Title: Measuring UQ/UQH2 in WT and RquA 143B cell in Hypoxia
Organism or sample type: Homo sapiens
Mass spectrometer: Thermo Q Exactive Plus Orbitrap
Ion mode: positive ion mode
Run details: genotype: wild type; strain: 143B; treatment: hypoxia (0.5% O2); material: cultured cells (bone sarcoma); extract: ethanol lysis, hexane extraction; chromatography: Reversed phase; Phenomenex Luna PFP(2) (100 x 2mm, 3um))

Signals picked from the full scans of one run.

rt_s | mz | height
30 | 792.553 | 3.4e6
30 | 730.541 | 9.4e5
30 | 627.534 | 3.9e5
30 | 801.611 | 2.7e5
31 | 801.631 | 2.4e5
31 | 904.590 | 1.9e5
31 | 612.608 | 4.7e5
31 | 614.621 | 1.8e5
32 | 863.692 | 2.9e5
32 | 613.612 | 2.3e5
32 | 837.676 | 1.9e5
34 | 663.453 | 4.4e5
37 | 790.637 | 4.5e5
38 | 790.618 | 4.4e5
39 | 814.648 | 9.9e5
39 | 790.637 | 5.0e5
39 | 835.600 | 2.0e5
39 | 815.704 | 7.3e5
40 | 731.556 | 3.0e5
40 | 738.542 | 1.8e5
40 | 877.677 | 1.9e5
41 | 909.545 | 2.6e5
42 | 726.507 | 5.2e5
42 | 700.492 | 2.2e5
42 | 728.517 | 2.1e5
42 | 810.598 | 1.9e6
42 | 742.571 | 1.7e6
42 | 782.568 | 1.5e6
42 | 808.582 | 8.0e5
42 | 714.541 | 4.6e5
42 | 835.677 | 3.7e5
42 | 818.596 | 2.8e5
42 | 757.556 | 2.7e5
42 | 806.574 | 2.4e5
42 | 832.586 | 2.2e5
42 | 837.683 | 1.9e5
42 | 740.557 | 6.9e5
42 | 790.558 | 2.5e5
42 | 715.545 | 1.9e5
42 | 767.562 | 1.8e5
42 | 814.537 | 6.2e5
42 | 878.581 | 4.4e5
42 | 876.566 | 2.2e5
43 | 651.973 | 4.8e5
43 | 851.552 | 1.9e5
43 | 630.620 | 2.4e5
43 | 610.916 | 4.8e5
43 | 787.952 | 3.1e5
43 | 855.951 | 3.0e5
44 | 678.903 | 4.1e5
44 | 719.960 | 3.6e5
44 | 923.939 | 2.4e5
44 | 746.888 | 3.4e5
44 | 634.877 | 6.5e6
44 | 702.865 | 5.2e6
44 | 770.852 | 4.0e6
44 | 906.827 | 2.9e6
44 | 974.814 | 2.2e6
44 | 624.848 | 1.3e6
44 | 692.836 | 1.1e6
44 | 760.821 | 8.9e5
44 | 828.810 | 7.5e5
44 | 896.797 | 7.2e5
44 | 964.785 | 6.1e5
44 | 872.831 | 4.3e5
44 | 940.820 | 4.2e5
44 | 770.592 | 4.1e5
44 | 835.681 | 3.5e5
44 | 804.843 | 3.3e5
44 | 762.819 | 3.3e5
44 | 814.872 | 3.0e5
44 | 736.858 | 2.9e5
44 | 904.546 | 2.8e5
44 | 882.867 | 2.6e5
44 | 950.854 | 2.5e5
44 | 668.872 | 2.4e5
44 | 969.799 | 1.9e5
44 | 935.806 | 1.8e5
44 | 838.838 | 3.4e6
45 | 837.534 | 2.2e5
45 | 931.525 | 1.9e5
45 | 814.526 | 6.8e5
45 | 850.555 | 3.9e5
45 | 815.541 | 3.4e5
45 | 780.801 | 1.9e5
45 | 848.787 | 1.8e5
45 | 836.581 | 5.4e5
45 | 644.832 | 3.0e5
45 | 712.818 | 2.5e5
45 | 972.522 | 2.1e5
45 | 948.807 | 1.9e5
45 | 914.794 | 2.3e5
45 | 982.784 | 2.2e5
45 | 790.534 | 3.0e5
45 | 846.800 | 2.0e5
45 | 816.558 | 2.0e5
45 | 812.606 | 2.0e5
45 | 778.807 | 1.8e5
46 | 854.812 | 1.0e6
46 | 922.800 | 9.5e5
46 | 772.526 | 2.6e5
46 | 990.787 | 6.7e5
46 | 652.853 | 2.1e5
46 | 844.779 | 2.9e5
46 | 718.838 | 1.5e6
46 | 786.825 | 1.2e6
46 | 980.760 | 2.2e5
46 | 650.851 | 1.9e6
46 | 912.771 | 2.5e5
47 | 802.798 | 4.6e5
47 | 870.785 | 4.2e5
47 | 640.822 | 4.0e5
47 | 708.810 | 3.5e5
47 | 776.795 | 3.1e5
47 | 666.825 | 6.4e5
47 | 734.812 | 5.3e5
47 | 938.774 | 3.9e5
47 | 824.542 | 2.5e5
47 | 818.777 | 1.9e5
47 | 790.550 | 2.8e5
47 | 852.568 | 1.9e5
47 | 814.538 | 5.6e5
47 | 682.800 | 2.4e5
47 | 750.785 | 1.9e5
48 | 614.814 | 2.5e5
48 | 790.523 | 2.8e5
49 | 663.454 | 4.4e5
49 | 790.537 | 1.9e5
50 | 785.583 | 4.1e5
50 | 798.530 | 3.3e5
50 | 826.569 | 3.2e5
50 | 884.591 | 2.2e5
50 | 830.505 | 2.2e5
50 | 784.581 | 8.9e5
51 | 882.671 | 3.2e5
51 | 797.629 | 2.1e5
51 | 840.564 | 6.0e5
52 | 773.492 | 2.2e5
52 | 796.543 | 7.0e5
52 | 751.533 | 5.1e5
53 | 798.636 | 3.0e5
53 | 752.517 | 1.8e6
53 | 796.616 | 7.7e5
54 | 630.622 | 2.3e5
54 | 792.554 | 2.6e6
54 | 679.511 | 2.3e5
55 | 708.489 | 2.5e6
55 | 705.532 | 4.7e5
55 | 750.541 | 7.0e5
55 | 678.508 | 5.2e5
56 | 664.463 | 3.6e6
56 | 693.562 | 6.8e5
56 | 834.607 | 3.9e5
56 | 724.525 | 2.4e5
56 | 790.620 | 4.9e5
57 | 704.518 | 1.2e6
57 | 738.543 | 2.3e5
57 | 726.544 | 5.4e5
57 | 620.437 | 4.3e6
58 | 727.546 | 2.6e5
58 | 796.619 | 9.7e5
59 | 775.606 | 5.5e5
59 | 801.614 | 2.4e5
59 | 692.559 | 1.7e6
59 | 731.534 | 5.3e5
60 | 731.554 | 4.9e5
61 | 630.621 | 5.5e5
61 | 632.634 | 2.0e5
62 | 663.451 | 7.3e5
62 | 647.457 | 2.1e5
62 | 720.591 | 6.9e6
62 | 730.541 | 1.3e6
62 | 812.615 | 8.6e5
62 | 780.557 | 4.6e5
62 | 774.605 | 1.2e6
62 | 790.645 | 5.6e5
63 | 790.621 | 4.9e5
64 | 790.621 | 5.1e5
64 | 627.534 | 4.3e5
65 | 790.645 | 5.3e5
65 | 628.536 | 2.1e5
67 | 647.458 | 2.1e5
72 | 614.485 | 1.9e5
72 | 647.458 | 1.9e5
72 | 768.555 | 6.0e6
72 | 718.552 | 4.3e6
72 | 722.597 | 7.5e5
72 | 797.625 | 5.0e5
72 | 799.654 | 2.8e5
75 | 836.622 | 3.5e5
77 | 614.622 | 2.6e5
78 | 801.627 | 2.3e5
82 | 630.620 | 6.6e5
82 | 632.635 | 2.4e5
82 | 801.629 | 2.1e5
83 | 630.621 | 4.4e5
84 | 800.618 | 5.6e5
85 | 749.614 | 3.8e5
85 | 801.614 | 2.1e5
87 | 801.617 | 2.3e5
87 | 760.470 | 2.0e5
93 | 801.631 | 2.0e5
94 | 801.613 | 2.1e5
95 | 747.609 | 6.3e6
95 | 734.570 | 5.9e6
96 | 630.621 | 4.4e5
97 | 760.469 | 2.3e5
100 | 760.469 | 2.5e5
102 | 746.606 | 1.4e7
102 | 744.559 | 4.7e6
102 | 748.612 | 1.8e6
102 | 776.557 | 1.4e6
102 | 603.533 | 4.2e5
102 | 801.632 | 2.3e5
107 | 801.614 | 2.0e5
107 | 817.715 | 1.8e5
110 | 630.622 | 5.0e5
110 | 632.635 | 2.3e5
111 | 760.470 | 2.2e5
111 | 801.631 | 2.1e5
116 | 701.408 | 2.2e5
116 | 612.608 | 5.7e5
117 | 794.574 | 1.4e6
118 | 795.578 | 7.2e5
118 | 664.544 | 1.9e5
123 | 760.585 | 1.8e7
123 | 757.556 | 3.7e5
125 | 801.627 | 1.8e5
125 | 761.588 | 8.6e6
126 | 756.553 | 7.9e5
126 | 760.469 | 2.4e5
127 | 614.622 | 3.8e5
127 | 613.614 | 2.5e5
128 | 760.470 | 2.6e5
129 | 632.634 | 3.5e5
129 | 631.624 | 3.4e5
130 | 839.639 | 1.9e5
133 | 731.549 | 2.0e5
134 | 647.457 | 2.2e5
135 | 663.453 | 7.9e5
135 | 664.444 | 3.0e5
139 | 760.470 | 2.2e5
148 | 614.622 | 2.5e5
151 | 630.622 | 8.1e5
151 | 632.634 | 3.4e5
151 | 601.520 | 1.9e5
152 | 806.570 | 1.2e6
153 | 838.637 | 3.7e5
153 | 807.572 | 6.2e5
155 | 675.543 | 1.1e6
157 | 862.630 | 4.1e5
159 | 752.559 | 1.9e6
160 | 612.610 | 4.4e5
160 | 614.622 | 3.1e5
165 | 833.588 | 6.2e5
168 | 832.585 | 1.1e6
169 | 702.548 | 1.4e6
170 | 701.560 | 1.3e6
173 | 864.653 | 1.9e5
179 | 706.538 | 1.1e7
179 | 709.548 | 2.2e5
179 | 677.557 | 3.2e5
183 | 729.535 | 2.7e5
183 | 783.571 | 1.3e6
183 | 708.544 | 1.1e6
185 | 782.568 | 2.4e6
186 | 689.559 | 7.9e5
187 | 719.571 | 3.0e5
188 | 690.559 | 4.6e5
188 | 728.528 | 6.2e5
196 | 605.543 | 1.9e5
202 | 630.619 | 4.1e5
204 | 732.554 | 1.7e7
209 | 663.452 | 3.8e5
209 | 791.596 | 1.8e5
213 | 791.605 | 2.0e5
214 | 612.608 | 5.9e5
214 | 614.621 | 4.5e5
218 | 703.575 | 1.6e7
218 | 725.556 | 6.2e5
220 | 663.453 | 5.7e5
226 | 701.575 | 7.2e5
226 | 700.573 | 1.3e6
226 | 682.562 | 5.3e5
229 | 780.560 | 6.2e5
229 | 754.542 | 9.0e5
229 | 712.493 | 1.8e5
229 | 811.595 | 3.8e5
229 | 742.574 | 2.7e5
231 | 614.622 | 5.2e5
236 | 728.558 | 4.3e5
237 | 779.575 | 5.1e5
237 | 749.616 | 3.7e5
237 | 775.618 | 3.3e5
237 | 758.569 | 1.2e7
237 | 786.600 | 9.5e6
237 | 772.621 | 3.5e6
237 | 813.686 | 2.0e6
237 | 815.706 | 1.6e6
237 | 750.555 | 1.8e5
237 | 762.597 | 5.1e6
237 | 808.584 | 2.8e6
237 | 838.637 | 3.6e5
237 | 764.610 | 5.0e5
237 | 729.578 | 3.7e5
238 | 770.585 | 1.2e6
238 | 730.579 | 2.9e5
238 | 785.578 | 3.2e5
238 | 702.588 | 8.6e5
238 | 785.597 | 3.6e5
238 | 812.510 | 2.6e5
238 | 774.619 | 9.7e5
238 | 771.589 | 5.8e5
238 | 823.639 | 4.0e5
238 | 776.584 | 1.9e5
239 | 719.575 | 4.6e5
239 | 790.624 | 1.5e6
240 | 702.547 | 2.9e5
240 | 778.573 | 9.8e5
240 | 822.636 | 7.1e5
240 | 825.659 | 2.3e5
240 | 837.624 | 2.3e5
240 | 788.614 | 1.2e7
240 | 705.588 | 4.8e6
240 | 690.545 | 5.0e5
240 | 820.613 | 4.3e5
240 | 848.656 | 1.9e5
241 | 814.636 | 1.9e6
241 | 815.682 | 1.4e6
241 | 767.575 | 2.7e5
241 | 824.652 | 4.8e5
241 | 802.625 | 2.0e5
242 | 821.620 | 2.3e5
242 | 864.653 | 2.3e5
242 | 766.573 | 5.3e5
242 | 836.620 | 4.8e5
242 | 840.652 | 2.4e5
242 | 798.634 | 5.6e5
242 | 716.559 | 3.4e5
243 | 755.570 | 2.2e5
243 | 784.584 | 1.2e6
243 | 792.588 | 8.1e5
243 | 834.599 | 7.8e5
243 | 796.592 | 1.8e6
243 | 811.591 | 2.2e5
243 | 835.602 | 4.0e5
243 | 804.587 | 2.6e5
243 | 738.506 | 5.5e5
244 | 764.614 | 2.8e5
244 | 628.195 | 3.4e5
244 | 615.627 | 1.1e6
246 | 764.518 | 2.4e5
247 | 640.641 | 2.1e5
248 | 612.608 | 3.5e6
248 | 614.622 | 2.5e6
248 | 626.621 | 2.2e5
248 | 616.633 | 3.2e5
249 | 728.610 | 3.2e5
250 | 764.501 | 2.3e5
250 | 798.598 | 3.5e5
250 | 803.536 | 3.1e5
250 | 804.566 | 2.5e5
250 | 678.557 | 2.1e5
250 | 970.710 | 2.2e5
250 | 764.524 | 2.0e5
251 | 628.605 | 2.7e5
251 | 730.627 | 2.7e5
252 | 815.648 | 1.8e5
252 | 628.607 | 2.9e5
252 | 941.613 | 2.9e5
253 | 632.395 | 1.3e6
253 | 615.368 | 1.2e6
253 | 660.421 | 2.4e5
253 | 934.641 | 4.0e6
253 | 702.214 | 5.7e5
253 | 607.391 | 3.8e5
253 | 955.570 | 2.2e5
254 | 939.594 | 4.6e5
254 | 690.541 | 3.0e5
254 | 674.515 | 4.0e5
254 | 725.517 | 6.6e5
255 | 751.533 | 7.3e5
256 | 806.612 | 4.6e5
256 | 777.548 | 3.6e5
256 | 811.574 | 4.2e5
257 | 786.478 | 2.3e5
258 | 972.735 | 2.9e5
258 | 711.539 | 6.3e5
258 | 665.432 | 3.5e5
258 | 682.454 | 2.1e5
258 | 808.594 | 4.5e5
258 | 813.578 | 3.3e5
258 | 619.411 | 3.1e5
258 | 765.537 | 2.1e5
258 | 647.421 | 1.9e5
259 | 737.554 | 5.9e5
259 | 830.656 | 4.2e5
259 | 804.637 | 2.5e5
260 | 809.596 | 2.2e5
260 | 696.473 | 6.2e5
